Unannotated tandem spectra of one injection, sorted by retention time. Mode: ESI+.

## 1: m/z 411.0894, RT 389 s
94.052; 68 | 119.067; 132 | 130.139; 79 | 167.131; 64 | 213.148; 75 | 250.170; 84 | 253.285; 75 | 341.260; 73 | 343.263; 66 | 411.088; 999

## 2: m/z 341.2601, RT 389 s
81.050; 125 | 87.043; 140 | 123.064; 91 | 131.070; 159 | 167.170; 154 | 219.195; 122 | 304.301; 117 | 315.134; 91 | 339.248; 101 | 341.258; 999

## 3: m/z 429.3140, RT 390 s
90.956; 308 | 158.948; 252 | 176.960; 30 | 226.938; 43 | 300.877; 40 | 324.325; 63 | 384.261; 62 | 393.185; 30 | 427.295; 65 | 429.315; 999

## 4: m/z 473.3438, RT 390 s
123.103; 66 | 140.127; 61 | 171.076; 61 | 177.087; 72 | 200.941; 240 | 415.290; 90 | 431.367; 85 | 471.323; 135 | 471.384; 82 | 473.339; 999

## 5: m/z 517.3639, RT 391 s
128.939; 346 | 174.945; 91 | 184.873; 87 | 209.148; 87 | 252.960; 93 | 276.085; 99 | 373.225; 93 | 459.327; 118 | 473.268; 87 | 517.365; 999

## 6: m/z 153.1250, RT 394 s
86.075; 63 | 96.056; 68 | 97.040; 54 | 111.073; 51 | 112.082; 68 | 125.059; 66 | 125.090; 149 | 133.060; 48 | 153.123; 999

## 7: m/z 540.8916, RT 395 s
90.958; 125 | 134.988; 71 | 158.950; 85 | 200.940; 999 | 252.261; 68 | 256.260; 108 | 274.262; 75 | 306.897; 67 | 336.923; 112 | 337.135; 81

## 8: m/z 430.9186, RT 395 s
90.956; 335 | 121.084; 49 | 128.935; 49 | 158.949; 340 | 200.076; 56 | 226.942; 165 | 237.095; 57 | 339.317; 50 | 429.277; 172 | 429.315; 999

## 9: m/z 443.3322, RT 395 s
128.937; 364 | 131.027; 137 | 184.193; 179 | 213.232; 162 | 228.130; 102 | 247.157; 120 | 311.290; 137 | 401.223; 115 | 441.314; 159 | 443.335; 999

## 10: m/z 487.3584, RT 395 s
128.938; 96 | 158.947; 112 | 226.943; 146 | 228.222; 338 | 255.224; 109 | 283.253; 131 | 425.002; 79 | 484.471; 83 | 485.342; 179 | 487.360; 999

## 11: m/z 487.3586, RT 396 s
88.058; 42 | 128.938; 46 | 216.909; 45 | 228.210; 73 | 256.262; 74 | 283.254; 150 | 484.488; 69 | 485.345; 52 | 485.477; 132 | 487.359; 999

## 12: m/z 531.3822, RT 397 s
104.983; 70 | 182.886; 60 | 184.876; 67 | 190.908; 112 | 190.960; 56 | 272.245; 47 | 293.160; 48 | 527.490; 49 | 529.368; 84 | 531.384; 999

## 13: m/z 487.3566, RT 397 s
228.220; 200 | 229.225; 62 | 255.224; 80 | 256.254; 45 | 283.254; 244 | 284.257; 38 | 311.288; 40 | 484.466; 87 | 485.476; 40 | 487.357; 999

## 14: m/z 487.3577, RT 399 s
88.056; 25 | 228.221; 110 | 255.223; 32 | 256.252; 34 | 283.257; 102 | 284.253; 44 | 285.260; 25 | 484.466; 37 | 485.483; 40 | 487.358; 999

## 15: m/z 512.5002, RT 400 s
88.056; 172 | 93.053; 85 | 128.939; 130 | 228.222; 174 | 256.253; 999 | 257.255; 258 | 283.256; 854 | 284.264; 177 | 311.290; 136 | 512.497; 395

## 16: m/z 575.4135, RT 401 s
122.931; 40 | 136.059; 37 | 233.068; 36 | 263.197; 47 | 273.169; 34 | 310.930; 67 | 352.822; 47 | 437.303; 52 | 513.321; 38 | 575.410; 999

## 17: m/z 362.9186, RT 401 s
90.957; 999 | 123.073; 114 | 158.952; 532 | 182.880; 110 | 226.940; 159 | 260.866; 94 | 269.305; 78 | 360.205; 76 | 360.358; 80 | 361.227; 203

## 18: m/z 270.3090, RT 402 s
85.082; 49 | 95.066; 49 | 102.112; 77 | 105.045; 59 | 121.086; 65 | 142.144; 70 | 186.210; 210 | 201.095; 49 | 254.237; 101 | 270.307; 999

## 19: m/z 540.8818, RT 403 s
147.105; 78 | 158.953; 131 | 188.984; 79 | 200.940; 999 | 226.870; 85 | 226.938; 87 | 256.255; 320 | 281.046; 72 | 284.282; 136 | 311.285; 76

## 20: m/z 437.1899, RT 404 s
123.025; 96 | 158.946; 96 | 181.072; 129 | 184.875; 757 | 186.878; 84 | 303.113; 141 | 371.161; 133 | 391.164; 82 | 395.108; 78 | 437.188; 999

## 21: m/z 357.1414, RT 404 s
77.992; 61 | 83.013; 61 | 128.938; 52 | 133.057; 100 | 147.066; 77 | 184.875; 104 | 198.132; 45 | 355.140; 54 | 355.275; 999 | 357.144; 87

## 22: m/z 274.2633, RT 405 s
88.056; 173 | 102.073; 192 | 165.048; 101 | 173.082; 80 | 176.063; 74 | 230.240; 169 | 243.105; 97 | 254.240; 89 | 256.256; 178 | 274.265; 999

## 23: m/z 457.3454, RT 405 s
184.878; 196 | 202.883; 62 | 212.188; 100 | 212.226; 52 | 298.176; 61 | 320.855; 85 | 407.241; 55 | 454.447; 50 | 455.344; 52 | 457.346; 999

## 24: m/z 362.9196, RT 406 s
90.957; 999 | 134.065; 33 | 158.948; 297 | 226.943; 215 | 244.080; 61 | 319.084; 73 | 321.162; 83 | 361.136; 74 | 361.231; 66 | 361.272; 61

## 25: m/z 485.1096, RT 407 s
149.079; 13 | 192.095; 13 | 225.052; 18 | 228.220; 27 | 283.253; 18 | 284.805; 13 | 346.234; 15 | 348.271; 14 | 466.353; 14 | 485.110; 999

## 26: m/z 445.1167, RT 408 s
128.936; 56 | 147.052; 46 | 167.978; 42 | 207.020; 61 | 223.053; 46 | 226.867; 51 | 264.919; 42 | 341.009; 74 | 374.262; 46 | 443.331; 999

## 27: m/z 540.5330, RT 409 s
158.948; 131 | 200.941; 999 | 256.254; 564 | 283.251; 207 | 284.262; 75 | 284.286; 142 | 311.289; 332 | 312.291; 70 | 336.928; 84 | 540.531; 395

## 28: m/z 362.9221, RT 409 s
83.040; 62 | 90.958; 999 | 123.063; 61 | 158.950; 332 | 161.001; 53 | 170.142; 72 | 182.883; 49 | 226.941; 418 | 228.944; 71 | 322.169; 69

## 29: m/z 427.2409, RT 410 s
90.956; 999 | 98.971; 77 | 158.949; 639 | 184.869; 75 | 221.181; 89 | 273.026; 96 | 315.111; 120 | 357.153; 120 | 367.209; 71 | 427.244; 70

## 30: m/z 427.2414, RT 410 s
90.957; 999 | 158.949; 426 | 159.955; 81 | 167.094; 160 | 226.945; 94 | 253.077; 98 | 357.135; 103 | 389.266; 100 | 425.303; 109 | 427.237; 159

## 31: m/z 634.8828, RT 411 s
81.081; 65 | 158.947; 259 | 200.941; 61 | 206.233; 113 | 226.899; 67 | 226.939; 999 | 227.944; 117 | 294.929; 72 | 362.942; 72 | 363.840; 87

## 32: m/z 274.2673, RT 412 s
88.057; 83 | 102.073; 70 | 145.059; 51 | 186.207; 52 | 210.072; 47 | 230.238; 81 | 254.237; 117 | 256.254; 117 | 272.316; 78 | 274.264; 999

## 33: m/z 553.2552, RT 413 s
80.926; 27 | 150.099; 27 | 265.120; 24 | 279.070; 28 | 334.982; 28 | 360.254; 28 | 419.173; 67 | 527.757; 29 | 550.630; 90 | 553.257; 999

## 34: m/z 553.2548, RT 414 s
80.927; 43 | 117.020; 41 | 285.095; 38 | 381.254; 34 | 419.154; 37 | 419.184; 65 | 550.623; 115 | 551.322; 32 | 551.650; 37 | 553.254; 999

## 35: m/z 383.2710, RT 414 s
90.956; 119 | 123.022; 97 | 127.063; 144 | 156.125; 97 | 184.876; 169 | 223.080; 109 | 235.116; 107 | 239.137; 122 | 246.060; 117 | 383.266; 999

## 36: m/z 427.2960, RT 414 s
90.958; 999 | 158.950; 549 | 189.003; 261 | 211.039; 73 | 226.940; 274 | 301.129; 87 | 334.156; 80 | 357.147; 92 | 425.281; 96 | 427.296; 769

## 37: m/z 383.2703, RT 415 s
95.031; 97 | 109.086; 88 | 178.104; 64 | 184.869; 71 | 193.070; 64 | 194.136; 102 | 229.009; 102 | 232.966; 99 | 250.162; 134 | 383.272; 999

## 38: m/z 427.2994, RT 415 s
90.959; 999 | 158.951; 681 | 184.873; 84 | 185.882; 102 | 222.971; 90 | 226.939; 197 | 301.135; 135 | 357.140; 147 | 425.276; 232 | 427.297; 672

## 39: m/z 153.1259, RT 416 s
94.008; 21 | 96.062; 164 | 98.062; 40 | 109.058; 23 | 111.074; 35 | 123.075; 45 | 125.063; 29 | 125.088; 38 | 150.192; 28 | 153.124; 999

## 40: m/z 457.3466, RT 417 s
119.066; 132 | 135.060; 60 | 184.876; 437 | 250.872; 73 | 252.868; 62 | 277.133; 67 | 415.276; 55 | 437.661; 84 | 455.325; 77 | 457.345; 999

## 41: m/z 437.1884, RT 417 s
79.033; 52 | 90.957; 94 | 142.109; 54 | 163.023; 66 | 184.874; 333 | 185.870; 59 | 303.116; 102 | 333.197; 54 | 377.216; 54 | 437.189; 999

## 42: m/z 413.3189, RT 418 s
119.074; 162 | 123.024; 60 | 133.045; 68 | 211.178; 67 | 302.871; 41 | 325.270; 57 | 341.166; 38 | 373.159; 54 | 411.204; 67 | 413.318; 999

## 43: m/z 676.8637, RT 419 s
158.943; 61 | 200.940; 999 | 226.942; 110 | 336.919; 182 | 337.920; 29 | 359.001; 28 | 517.152; 27 | 541.220; 26 | 606.439; 27 | 644.734; 26

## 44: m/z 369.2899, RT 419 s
104.979; 84 | 184.876; 436 | 185.876; 52 | 200.938; 47 | 214.958; 42 | 270.154; 54 | 287.000; 66 | 324.317; 51 | 367.178; 61 | 369.289; 999

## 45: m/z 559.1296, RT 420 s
90.957; 127 | 158.948; 64 | 164.911; 53 | 200.944; 58 | 216.912; 86 | 226.937; 59 | 283.252; 72 | 311.281; 77 | 357.131; 61 | 559.128; 999

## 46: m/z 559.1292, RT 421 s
90.958; 23 | 158.949; 21 | 216.912; 17 | 223.051; 11 | 226.941; 15 | 283.255; 16 | 301.050; 14 | 311.288; 25 | 357.135; 12 | 559.129; 999

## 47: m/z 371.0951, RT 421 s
225.033; 178 | 266.989; 749 | 267.994; 185 | 268.978; 216 | 284.999; 999 | 285.999; 397 | 299.052; 464 | 355.061; 207 | 357.066; 207 | 369.288; 597

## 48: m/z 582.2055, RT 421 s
173.005; 666 | 184.878; 883 | 217.152; 709 | 226.938; 709 | 357.232; 637 | 378.969; 782 | 429.084; 999 | 541.113; 796 | 542.127; 608 | 579.814; 608

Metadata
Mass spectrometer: maXis
Method: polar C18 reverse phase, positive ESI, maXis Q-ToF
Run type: blank
Study: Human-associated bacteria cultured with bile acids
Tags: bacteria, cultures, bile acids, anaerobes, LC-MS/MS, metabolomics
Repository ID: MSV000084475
